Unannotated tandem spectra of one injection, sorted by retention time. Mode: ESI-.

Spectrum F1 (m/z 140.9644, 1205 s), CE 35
74.9926	100

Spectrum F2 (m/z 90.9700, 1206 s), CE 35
90.9701	100
74.9895	7
50.0023	6
64.0181	1
70.0752	1

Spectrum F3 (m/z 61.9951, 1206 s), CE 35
61.9871	100
61.9952	48
60.9919	1

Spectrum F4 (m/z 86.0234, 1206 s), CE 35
86.0235	100
68.0129	8
73.0029	6
73.0128	6
72.9196	5
56.9947	5
69.9550	4

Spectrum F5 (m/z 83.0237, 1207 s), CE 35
83.0239	100
65.0133	2
68.0005	1
65.9974	1
56.0004	1

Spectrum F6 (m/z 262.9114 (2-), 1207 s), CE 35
249.9113	100
258.9280	74
236.9211	47
222.9146	47
216.9794	35
262.9143	30
74.9927	28
250.4125	22
223.9323	22
280.9204	21
271.9182	20
258.4294	18
245.9390	17
259.4280	15
156.9422	13
271.9052	13
245.4391	13
225.9421	10
206.9522	10
306.8999	10
379.8477	10
224.9482	9
60.9919	9
237.4217	9
222.9270	9
216.9382	9
249.4238	8
236.4335	8
216.4380	7
127.3162	7
69.8439	6
83.2598	6
225.4425	6
430.8827	6
159.0305	6
228.3819	6

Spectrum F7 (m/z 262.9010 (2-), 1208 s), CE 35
258.9276	100
249.9106	80
236.9213	60
222.9141	50
258.4288	50
74.9926	44
280.9211	35
250.4121	33
271.9180	26
223.9319	24
271.9057	24
249.9231	24
236.9329	22
306.8987	17
225.9420	15
430.8833	15
259.4281	15
156.9419	15
262.8994	14
60.9918	12
216.9371	11
206.9514	11
237.4210	10
206.9374	9
63.9779	9
63.9288	9
224.4320	8
76.9901	8
267.0746	8
308.9660	8
61.4678	8
253.8425	8
50.3385	8
56.7087	7
222.9282	7
67.7073	7

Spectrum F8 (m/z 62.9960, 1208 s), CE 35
62.9961	100
60.9919	1

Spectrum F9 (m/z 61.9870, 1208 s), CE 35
61.9871	100
61.9952	47
60.9919	1

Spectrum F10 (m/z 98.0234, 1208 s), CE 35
98.0235	100
70.0285	5
66.0085	4
80.0241	4
68.0128	2

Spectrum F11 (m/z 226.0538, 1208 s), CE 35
156.0115	100
57.0333	85
226.0538	57
141.0004	26
92.0493	9
74.9925	5
199.0617	4
221.1716	4

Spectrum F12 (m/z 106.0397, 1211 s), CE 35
106.0398	100
65.0133	14
64.0180	9
79.1016	1

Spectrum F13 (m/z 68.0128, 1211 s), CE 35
68.0129	100
50.0024	39
65.9973	3

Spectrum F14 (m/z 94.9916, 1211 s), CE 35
76.9688	100
94.9917	41

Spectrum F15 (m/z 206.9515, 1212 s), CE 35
206.9517	100
132.9832	6
74.9926	2
148.9612	1
188.9409	1

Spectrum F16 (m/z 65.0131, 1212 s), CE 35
65.0132	100
64.0054	2
64.9690	1

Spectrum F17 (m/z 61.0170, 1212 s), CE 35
60.9919	100

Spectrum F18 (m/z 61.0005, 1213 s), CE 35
60.9919	100

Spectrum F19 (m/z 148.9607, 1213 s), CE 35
148.9609	100
74.9925	60
106.0399	3

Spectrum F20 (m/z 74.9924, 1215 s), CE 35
74.9925	100

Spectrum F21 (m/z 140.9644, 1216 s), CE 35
74.9925	100
63.9612	6

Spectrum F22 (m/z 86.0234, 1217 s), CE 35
86.0235	100
70.2327	6
73.9204	6
70.3548	5
79.5514	5
56.5402	5
73.3568	5
62.6418	5
76.3094	5
63.5165	4
52.7225	4
55.1736	4
62.4827	4

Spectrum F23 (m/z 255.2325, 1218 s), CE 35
255.2327	100
241.9226	3
74.9925	2
148.9609	2
172.9760	2
215.9431	1
228.9329	1
241.9350	1
250.9398	1
241.9108	1
250.9265	1
214.9323	1
188.9537	1
232.9441	1
160.0513	1
76.9900	1
116.0680	1
104.8812	1
75.9101	1
199.7606	1
224.9597	1
109.0719	1
96.0901	1
151.0047	1
106.0395	1
228.9442	1

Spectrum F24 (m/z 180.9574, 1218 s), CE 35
74.9925	100
140.9645	42
158.9752	13

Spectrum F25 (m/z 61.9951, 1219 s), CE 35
61.9871	100
61.9952	47
60.9919	1

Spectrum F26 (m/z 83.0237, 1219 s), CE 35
83.0238	100
65.0133	2
65.9973	1
56.0004	1

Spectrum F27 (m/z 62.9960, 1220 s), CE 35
62.9961	100

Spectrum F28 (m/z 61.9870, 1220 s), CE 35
61.9871	100
61.9952	47
60.9919	1

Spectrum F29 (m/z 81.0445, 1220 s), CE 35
81.0445	100
65.0132	17
64.0180	5
59.9090	1

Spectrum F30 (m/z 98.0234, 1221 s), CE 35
98.0235	100
70.0286	3
66.0084	3
76.0654	2
80.0241	2
64.0754	2
78.8840	2
88.1164	2

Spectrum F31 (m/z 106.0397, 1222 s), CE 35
106.0398	100
65.0133	15
64.0180	10
79.0289	1

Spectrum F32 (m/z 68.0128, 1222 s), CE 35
68.0130	100
50.0024	41
65.9973	3

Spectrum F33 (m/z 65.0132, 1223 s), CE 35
65.0132	100
64.0054	3

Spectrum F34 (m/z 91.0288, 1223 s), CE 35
91.0289	100
74.9895	29
50.0024	23
64.0180	3
70.0678	2

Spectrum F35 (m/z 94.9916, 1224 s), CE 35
76.9688	100
94.9917	46

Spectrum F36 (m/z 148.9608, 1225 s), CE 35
148.9609	100
74.9926	58
106.0399	3

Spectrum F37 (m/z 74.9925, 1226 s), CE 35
74.9926	100

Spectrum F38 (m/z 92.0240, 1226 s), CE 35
65.0133	100
92.0241	60
50.0024	6

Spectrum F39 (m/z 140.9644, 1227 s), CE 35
74.9926	100
63.9612	5

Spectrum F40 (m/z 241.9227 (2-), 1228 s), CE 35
241.9230	100
228.9330	90
74.9925	73
229.4332	47
218.5071	43
215.9437	21
216.4441	15
237.9380	15
228.9043	12
75.9933	11
193.8576	11
170.4355	10
175.9741	10
379.6472	9
227.0345	9
356.8378	9
172.0228	9
258.9010	8
83.0572	8
131.1959	8
198.0492	8
122.9136	8
169.7255	8
228.8343	8
107.6635	8
137.0437	8
113.6483	8
83.3089	8
95.2967	7

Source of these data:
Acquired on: Q Exactive
Preparation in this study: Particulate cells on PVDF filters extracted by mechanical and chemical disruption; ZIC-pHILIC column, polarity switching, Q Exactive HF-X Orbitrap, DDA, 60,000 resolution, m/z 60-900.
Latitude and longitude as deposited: 48.15 N, 123.01 W
Setting: Puget Sound seawater, 8 m depth, summer
Time: 96 hours
Dose: 90 nM
Material: marine particulate matter on filter
Method: HILIC negative mode DDA
Treatment: 13C7,15N-labelled homarine
Study: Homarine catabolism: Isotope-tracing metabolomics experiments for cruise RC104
